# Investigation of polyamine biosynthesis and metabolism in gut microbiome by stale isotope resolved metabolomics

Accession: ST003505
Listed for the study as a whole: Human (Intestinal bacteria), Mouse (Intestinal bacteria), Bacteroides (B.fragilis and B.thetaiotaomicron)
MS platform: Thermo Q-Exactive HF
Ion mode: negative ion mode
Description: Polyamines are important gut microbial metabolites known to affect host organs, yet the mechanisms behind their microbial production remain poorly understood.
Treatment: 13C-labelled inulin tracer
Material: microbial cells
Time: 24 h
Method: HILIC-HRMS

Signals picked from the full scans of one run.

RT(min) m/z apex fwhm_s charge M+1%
7.19 399.147 2.1e6 21 - -
7.19 128.033 1.8e6 1 - -
7.19 165.038 1.6e6 9 1 6
7.19 258.180 1.4e6 15 1 16
7.19 161.043 1.3e6 28 - -
7.19 132.028 1.1e6 32 - -
7.19 135.038 1.1e6 8 - -
7.19 143.105 7.3e5 12 1 12
7.19 121.027 6.3e5 14 1 11
7.19 231.034 5.7e5 17 - -
7.19 245.112 5.6e5 17 1 12
7.19 442.153 5.1e5 23 - -
7.19 150.057 5.0e5 4 - -
7.19 98.964 1.8e6 2 - -
7.20 61.986 1.4e6 3 - -
7.22 128.033 1.1e6 4 - -
7.22 437.120 1.0e6 26 - -
7.23 135.038 9.5e5 7 1 8
7.24 98.964 3.1e6 4 - -
7.24 101.058 2.1e6 7 - -
7.24 68.994 1.9e6 3 - -
7.24 134.892 1.1e6 3 - -
7.24 87.043 7.4e5 7 - -
7.24 59.012 7.2e5 8 - -
7.24 93.032 6.6e5 17 - -
7.26 134.892 1.6e6 12 - -
7.26 282.082 9.7e5 11 - -
7.28 165.038 1.1e6 2 - -
7.29 98.964 2.8e6 2 - -
7.32 96.967 1.0e7 4 - -
7.32 91.020 4.0e6 9 - -
7.32 68.994 1.9e6 6 - -
7.32 59.012 7.7e5 2 - -
7.33 101.058 1.4e6 1 - -
7.35 176.045 8.5e6 5 - -
7.35 98.964 3.7e6 3 - -
7.35 65.012 2.7e6 14 - -
7.35 167.994 1.4e6 6 - -
7.35 87.043 5.9e5 4 - -
7.38 98.964 3.3e6 5 - -
